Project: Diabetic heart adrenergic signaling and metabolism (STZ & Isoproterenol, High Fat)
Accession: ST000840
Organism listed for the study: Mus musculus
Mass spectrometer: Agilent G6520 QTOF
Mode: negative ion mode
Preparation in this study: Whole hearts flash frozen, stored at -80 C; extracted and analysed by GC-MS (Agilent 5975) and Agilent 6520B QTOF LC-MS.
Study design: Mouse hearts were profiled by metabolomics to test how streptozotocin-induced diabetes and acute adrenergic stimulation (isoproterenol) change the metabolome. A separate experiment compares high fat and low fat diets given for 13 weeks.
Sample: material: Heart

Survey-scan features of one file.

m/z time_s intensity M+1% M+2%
275.108 802 9.3e2 - -
505.274 802 8.5e2 - -
176.897 803 1.0e3 - -
404.230 803 7.0e2 - -
474.254 803 6.9e2 - -
255.824 804 1.0e3 - -
263.006 804 8.5e2 - -
290.069 804 7.9e2 - -
235.111 804 7.5e2 - -
283.269 804 7.2e2 - -
116.964 805 1.5e3 - -
198.960 805 9.1e2 - -
361.185 805 7.3e2 - -
221.844 805 7.0e2 - -
475.294 806 1.1e3 - -
289.910 807 1.1e3 - -
531.290 807 8.2e2 - -
431.178 807 7.0e2 - -
195.812 808 1.4e3 - -
432.260 808 1.0e3 - -
195.034 809 9.8e2 - -
326.035 809 8.7e2 - -
527.282 809 7.3e2 - -
442.135 810 1.0e3 - -
304.065 810 7.5e2 - -
329.096 811 9.9e2 - -
299.821 811 9.1e2 - -
502.263 811 9.1e2 - -
255.827 811 9.0e2 - -
463.284 812 1.2e3 - -
331.102 812 9.3e2 - -
317.097 812 8.6e2 - -
389.125 812 6.8e2 - -
673.364 813 1.2e3 - -
268.903 813 1.2e3 - -
462.275 813 1.2e3 - -
473.276 813 1.2e3 - -
291.104 813 7.1e2 - -
263.011 814 9.7e2 - -
530.313 814 8.9e2 - -
491.267 815 1.0e3 - -
490.288 815 9.0e2 - -
195.910 815 8.9e2 - -
519.286 815 7.3e2 - -
471.262 815 7.2e2 - -
270.907 815 6.9e2 - -
326.029 816 1.1e3 - -
219.848 816 8.8e2 - -
419.211 816 8.3e2 - -
261.128 816 7.7e2 - -
434.296 817 1.4e3 - -
675.361 817 8.7e2 - -
192.071 817 8.1e2 - -
402.144 817 7.6e2 - -
421.225 817 7.3e2 - -
513.296 818 1.2e3 - -
727.358 818 7.9e2 - -
312.911 819 9.1e2 - -
288.070 819 7.8e2 - -
304.171 819 7.4e2 - -
473.283 820 1.3e3 - -
116.930 820 1.2e3 - -
297.824 820 1.1e3 - -
475.290 820 8.5e2 - -
420.226 820 8.3e2 - -
448.268 820 8.1e2 - -
463.277 822 1.4e3 32 -
289.067 822 9.7e2 - -
504.288 822 8.8e2 - -
347.214 822 8.3e2 - -
250.983 823 1.5e3 - -
195.908 823 1.2e3 - -
477.280 823 8.9e2 - -
346.092 823 8.0e2 - -
661.372 823 7.8e2 - -
312.907 824 1.1e3 - -
331.106 824 1.1e3 - -
517.279 824 1.0e3 - -
442.142 824 9.6e2 - -
727.362 824 8.0e2 - -
177.040 824 7.2e2 - -
459.305 826 1.1e3 - -
268.902 826 1.0e3 - -
208.074 826 7.3e2 - -
209.936 827 1.3e3 - -
504.296 827 8.9e2 - -
531.300 827 8.1e2 - -
248.048 828 7.9e2 - -
291.103 828 7.5e2 - -
421.235 829 7.7e2 - -
643.358 829 7.2e2 - -
390.255 830 1.3e3 - -
250.986 830 1.1e3 - -
195.813 830 1.0e3 - -
420.244 830 7.1e2 - -
276.049 831 1.1e3 - -
168.837 831 9.2e2 - -
275.105 831 8.4e2 - -
294.890 831 7.5e2 - -
288.075 832 8.4e2 - -
347.208 832 7.7e2 - -
285.101 832 7.0e2 - -
270.899 833 7.9e2 - -
402.149 833 7.4e2 - -
490.289 834 9.7e2 - -
531.287 834 9.1e2 - -
366.889 834 8.2e2 - -
530.312 834 8.1e2 - -
388.134 835 1.4e3 - -
404.232 835 1.3e3 - -
160.842 835 9.5e2 - -
502.257 835 8.2e2 - -
289.073 835 7.3e2 - -
176.898 836 1.3e3 - -
390.131 836 8.4e2 - -
471.265 836 7.6e2 - -
675.371 836 7.0e2 - -
591.330 836 7.0e2 - -
235.924 837 8.6e2 - -
329.098 837 8.4e2 - -
603.962 837 6.9e2 - -
116.931 838 8.4e2 - -
828.991 838 8.1e2 - -
476.323 839 9.3e2 - -
317.097 839 7.5e2 - -
486.258 839 7.8e2 - -
431.181 839 7.7e2 - -
195.036 840 9.7e2 - -
278.154 840 9.0e2 - -
418.241 840 8.0e2 - -
212.932 840 7.0e2 - -
513.291 841 1.1e3 - -
219.846 841 1.0e3 - -
270.904 841 9.3e2 - -
365.227 841 8.2e2 - -
636.358 841 6.9e2 - -
209.936 842 1.3e3 - -
476.328 842 9.7e2 - -
671.339 842 8.7e2 - -
502.273 842 8.4e2 - -
299.823 842 7.8e2 - -
416.271 843 1.5e3 - -
248.049 843 7.9e2 - -
297.827 844 1.2e3 - -
432.269 845 1.2e3 - -
473.277 846 1.2e3 - -
517.281 846 1.2e3 - -
491.270 846 1.0e3 - -
276.052 846 1.0e3 - -
477.276 846 9.8e2 - -
462.271 847 1.0e3 - -
195.033 847 9.2e2 - -
257.927 847 8.9e2 - -
211.081 848 1.4e3 - -
505.286 848 1.0e3 - -
347.212 848 9.8e2 - -
475.292 848 9.7e2 - -
248.046 848 7.5e2 - -
472.255 849 8.5e2 - -
418.245 849 7.2e2 - -
448.274 850 1.0e3 - -
259.981 850 9.1e2 - -
445.267 850 8.0e2 - -
278.156 850 7.8e2 - -
261.130 850 7.6e2 - -
321.194 850 7.1e2 - -
576.030 851 8.6e2 - -
405.165 852 1.2e3 - -
275.109 852 1.1e3 - -
255.236 852 9.4e2 - -
442.140 852 8.4e2 - -
578.015 853 1.4e3 - -
619.994 854 8.8e2 - -
408.019 855 1.0e3 - -
271.104 855 7.8e2 - -
421.229 855 7.4e2 - -
532.314 855 6.9e2 - -
673.356 856 1.1e3 - -
388.131 856 9.9e2 - -
476.329 856 9.8e2 - -
1159.991 856 8.9e2 - -
329.094 858 1.0e3 - -
289.912 858 8.0e2 - -
389.125 858 7.6e2 - -
176.047 859 1.5e3 - -
408.280 859 1.1e3 - -
275.224 859 1.1e3 - -
619.344 859 8.0e2 - -
673.365 860 1.3e3 - -
491.274 860 1.1e3 - -
235.925 860 6.9e2 - -
443.132 861 1.3e3 - -
156.947 861 8.8e2 - -
472.251 861 8.7e2 - -
365.231 861 7.2e2 - -
212.932 861 7.0e2 - -
250.985 862 1.2e3 - -
485.267 862 7.5e2 - -
505.282 863 1.2e3 - -
160.842 863 1.1e3 - -
233.043 863 9.1e2 - -
341.034 863 8.5e2 - -
504.289 863 7.7e2 - -
316.066 864 9.0e2 - -
317.094 864 7.6e2 - -
405.161 865 1.4e3 - -
459.310 865 1.2e3 - -
364.239 865 8.7e2 - -
326.027 866 9.5e2 - -
607.382 866 8.7e2 - -
531.293 866 8.4e2 - -
289.908 866 8.2e2 - -
477.270 866 7.0e2 - -
529.293 868 1.0e3 - -
329.099 868 8.9e2 - -
261.127 868 7.0e2 - -
294.890 868 7.0e2 - -
490.296 869 1.2e3 - -
263.006 869 1.0e3 - -
448.278 869 9.7e2 - -
530.315 869 9.0e2 - -
591.329 869 8.6e2 - -
402.139 869 7.8e2 - -
138.942 870 1.2e3 - -
312.909 870 1.0e3 - -
290.908 870 9.0e2 - -
275.106 870 8.5e2 - -
499.283 870 8.1e2 - -
472.258 871 9.6e2 - -
675.362 871 7.8e2 - -
318.149 871 7.4e2 - -
193.057 871 7.3e2 - -
459.302 872 1.3e3 - -
275.109 872 1.1e3 - -
418.244 872 9.3e2 - -
446.242 872 9.3e2 - -
361.191 872 8.8e2 - -
699.381 872 7.5e2 - -
293.893 872 7.0e2 - -
516.291 873 8.5e2 - -
442.136 873 8.1e2 - -
278.158 873 7.9e2 - -
406.248 873 6.9e2 - -
250.985 874 1.2e3 - -
432.271 874 9.1e2 - -
176.898 874 8.7e2 - -
491.267 875 1.1e3 - -
519.114 875 9.4e2 - -
196.995 875 9.3e2 - -
283.266 875 9.1e2 - -
532.318 875 8.8e2 - -
176.903 876 1.1e3 - -
418.236 876 8.9e2 - -
257.819 876 8.7e2 - -
331.106 876 8.4e2 - -
288.068 876 8.1e2 - -
291.102 876 7.0e2 - -
474.265 876 6.8e2 - -
272.888 877 1.3e3 - -
404.232 877 9.0e2 - -
248.045 877 7.4e2 - -
297.824 878 1.1e3 - -
116.931 878 9.3e2 - -
347.215 878 8.8e2 - -
331.102 878 7.4e2 - -
346.098 878 6.8e2 - -
475.300 879 1.3e3 - -
448.273 879 9.8e2 - -
274.883 880 1.2e3 - -
209.936 880 1.2e3 - -
423.276 880 1.0e3 - -
637.348 880 8.3e2 - -
255.234 881 1.1e3 - -
364.241 881 9.0e2 - -
141.020 881 7.5e2 - -
432.265 882 1.2e3 - -
486.254 882 1.2e3 - -
491.272 882 1.1e3 - -
401.204 882 6.9e2 - -
443.133 883 1.4e3 29 -
416.270 883 1.3e3 - -
472.254 883 1.0e3 - -
529.296 883 8.9e2 - -
219.848 883 8.9e2 - -
531.286 883 7.4e2 - -
326.029 884 1.1e3 - -
530.313 884 9.4e2 - -
402.146 884 8.5e2 - -
1122.018 884 7.8e2 - -
233.045 885 1.4e3 - -
617.349 885 1.2e3 - -
517.284 886 1.4e3 - -
346.094 886 7.2e2 - -
938.006 887 1.4e3 - -
278.153 887 9.6e2 - -
261.130 887 6.8e2 - -
618.348 888 6.9e2 - -
275.105 889 8.8e2 - -
418.241 889 8.1e2 - -
471.263 889 7.0e2 - -
116.963 890 1.2e3 - -
364.237 890 1.0e3 - -
673.358 891 1.1e3 - -
404.232 891 1.1e3 - -
431.280 891 7.4e2 - -
259.983 891 7.2e2 - -
458.223 891 7.0e2 - -
636.364 891 6.9e2 - -
375.180 891 6.8e2 - -
504.291 892 1.0e3 - -
514.295 892 7.4e2 - -
531.294 893 9.0e2 - -
257.926 893 8.9e2 - -
235.922 893 8.2e2 - -
176.897 894 1.0e3 - -
474.264 894 9.2e2 - -
532.306 894 8.8e2 - -
289.063 894 8.3e2 - -
217.101 894 8.2e2 - -
472.248 895 9.0e2 - -
432.262 895 8.4e2 - -
465.264 895 7.6e2 - -
312.907 896 1.1e3 - -
446.250 896 9.4e2 - -
475.300 897 1.2e3 - -
448.274 897 1.1e3 - -
331.104 897 1.1e3 - -
432.269 897 9.7e2 - -
477.329 897 7.6e2 - -
259.980 897 7.3e2 - -
727.358 897 7.1e2 - -
326.026 898 1.0e3 - -
293.892 898 8.4e2 - -
255.821 898 7.9e2 - -
419.278 898 7.8e2 - -
317.100 898 7.1e2 - -
176.901 899 9.0e2 - -
270.900 899 8.7e2 - -
321.200 899 8.0e2 - -
643.356 899 7.1e2 - -
490.292 900 1.1e3 - -
255.234 900 1.1e3 - -
519.118 900 8.6e2 - -
195.812 900 7.7e2 - -
409.279 900 7.3e2 - -
291.102 900 7.0e2 - -
162.840 901 9.8e2 - -
529.290 901 9.4e2 - -
271.099 901 7.3e2 - -
288.067 901 6.9e2 - -
405.162 902 1.1e3 - -
261.129 902 8.0e2 - -
637.355 902 7.8e2 - -
416.274 903 1.3e3 - -
637.347 903 9.7e2 - -
991.952 903 8.4e2 - -
474.259 904 8.3e2 - -
116.961 905 1.3e3 - -
504.296 905 1.2e3 - -
519.283 905 8.5e2 - -
304.170 905 8.0e2 - -
579.329 905 7.0e2 - -
176.898 906 9.5e2 - -
619.344 906 7.6e2 - -
431.273 906 7.4e2 - -
459.307 907 1.4e3 - -
490.290 907 1.2e3 - -
364.241 907 1.1e3 - -
603.962 907 8.9e2 - -
257.820 907 8.4e2 - -
406.251 907 7.4e2 - -
285.104 907 6.9e2 - -
486.258 908 8.9e2 - -
116.930 908 8.7e2 - -
312.907 909 1.4e3 - -
159.846 909 1.3e3 - -
502.266 909 1.1e3 - -
255.824 909 9.9e2 - -
93.036 909 8.3e2 - -
312.905 910 1.1e3 - -
505.275 910 9.7e2 - -
418.234 910 8.3e2 - -
504.290 911 1.2e3 - -
582.371 911 8.6e2 - -
446.252 911 7.5e2 - -
188.941 911 6.9e2 - -
517.277 912 9.2e2 - -
235.113 912 6.9e2 - -
209.936 913 1.2e3 - -
276.052 914 1.3e3 - -
432.268 914 1.1e3 - -
442.139 914 7.7e2 - -
699.372 914 7.1e2 - -
423.277 915 1.5e3 - -
513.297 915 1.3e3 - -
444.243 915 1.3e3 - -
248.045 915 7.0e2 - -
450.305 916 1.3e3 - -
290.906 916 8.9e2 - -
275.106 916 8.6e2 - -
